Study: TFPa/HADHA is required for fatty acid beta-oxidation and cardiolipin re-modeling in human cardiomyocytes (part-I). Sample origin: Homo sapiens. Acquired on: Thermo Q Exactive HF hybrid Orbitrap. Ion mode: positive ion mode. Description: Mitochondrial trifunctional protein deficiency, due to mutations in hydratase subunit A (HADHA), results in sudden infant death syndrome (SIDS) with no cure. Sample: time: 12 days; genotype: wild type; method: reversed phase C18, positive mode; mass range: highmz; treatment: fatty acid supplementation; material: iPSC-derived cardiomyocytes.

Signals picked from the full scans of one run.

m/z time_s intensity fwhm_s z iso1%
1317.548 40 7.0e4 1 1 77
1375.506 40 3.3e4 1 1 89
1401.522 41 2.5e4 2 1 91
1421.528 147 5.4e4 2 1 95
1382.515 147 5.1e4 2 2 112
1335.155 147 4.4e4 2 2 198
1469.465 147 3.7e4 2 1 104
1340.180 147 3.6e4 2 - -
1413.003 147 3.3e4 2 - -
1528.429 147 3.2e4 2 - -
1644.822 147 3.2e4 2 - -
1406.493 147 3.1e4 2 1 101
1350.541 147 3.0e4 2 1 123
1495.468 147 2.7e4 2 1 111
1636.809 148 2.2e5 2 2 145
1930.414 148 2.0e5 2 1 30
1332.673 148 1.8e5 2 1 83
1411.501 148 1.6e5 2 1 96
1311.560 148 1.5e5 2 1 82
1955.458 148 1.4e5 2 1 94
1415.533 148 1.2e5 2 1 72
1324.562 148 1.2e5 2 2 156
1317.643 148 1.1e5 2 - -
1928.430 148 9.6e4 2 1 89
1354.043 148 9.2e4 2 1 87
1363.577 148 8.8e4 2 1 96
1940.943 148 7.7e4 2 2 223
1642.718 148 6.7e4 2 2 203
1333.177 148 6.5e4 2 2 222
1304.077 148 6.0e4 2 - -
1380.564 148 5.5e4 2 1 64
1328.142 148 5.2e4 2 2 121
1352.042 148 5.0e4 2 2 93
1672.199 148 4.9e4 2 1 110
1319.480 148 4.7e4 2 1 47
1672.701 148 4.7e4 2 2 115
1315.125 148 4.5e4 2 - -
1322.057 148 4.5e4 2 2 104
1674.707 148 4.3e4 2 - -
1646.800 148 4.3e4 2 - -
1347.198 148 3.5e4 2 - -
1325.667 148 3.4e4 2 2 184
1367.557 148 3.3e4 2 - -
1476.470 148 3.3e4 2 - -
1633.271 148 3.3e4 2 - -
1731.654 148 3.2e4 2 - -
1381.019 148 3.2e4 2 - -
1501.461 148 3.0e4 2 - -
1296.769 148 3.0e4 2 - -
1653.804 148 2.9e4 2 - -
1376.624 148 2.8e4 3 - -
1656.231 148 2.7e4 2 1 101
1537.444 148 2.6e4 2 - -
1438.527 148 5.2e4 2 1 76
1702.671 148 4.9e4 2 - -
1647.306 148 3.6e4 3 - -
1644.326 148 3.5e4 2 1 78
1529.435 149 2.6e4 2 1 129
1256.907 204 3.2e4 2 1 66
1212.881 205 3.8e4 2 1 70
1263.602 215 6.2e4 1 1 76
1607.979 234 3.7e4 2 1 87
1585.997 234 3.2e4 2 1 100
1564.014 234 2.5e4 2 1 88
1271.643 237 3.0e4 3 1 66
1213.685 237 8.7e4 3 1 66
1373.565 243 5.2e4 3 1 62
1226.670 243 3.8e4 2 2 109
1256.150 243 2.8e4 2 1 96
1207.644 243 2.5e4 3 - -
1255.649 243 2.2e5 3 1 75
1317.631 243 3.7e4 2 1 55
1340.630 243 3.6e4 3 1 65
1282.673 243 3.6e4 3 1 65
1249.632 243 3.4e4 3 1 65
1372.567 243 3.4e4 3 - -
1295.662 243 2.8e4 3 1 66
1313.608 243 9.9e4 3 1 80
1200.700 243 3.6e4 3 1 29
1265.678 243 3.4e4 2 1 58
1371.565 243 4.2e4 3 - -
1431.520 243 2.5e4 3 1 78
1267.757 248 2.8e4 3 1 71
1474.364 252 4.9e4 2 2 190
1475.367 252 8.9e4 2 1 45
1539.379 252 6.6e4 6 - -
1475.869 252 5.4e4 3 - -
1538.950 252 4.0e4 8 - -
1795.777 252 3.5e4 2 - -
1274.882 253 5.4e4 2 1 35
1347.206 253 4.4e4 6 - -
1331.842 253 2.9e4 2 1 75
1346.834 253 3.8e4 3 - -
1273.883 253 7.4e4 2 - -
1796.108 253 2.5e4 3 - -
1546.065 253 3.0e4 2 - -
1347.460 253 2.9e4 3 - -
1539.949 254 3.9e4 6 - -
1346.957 254 3.8e4 8 - -
1590.028 254 1.6e5 2 1 96
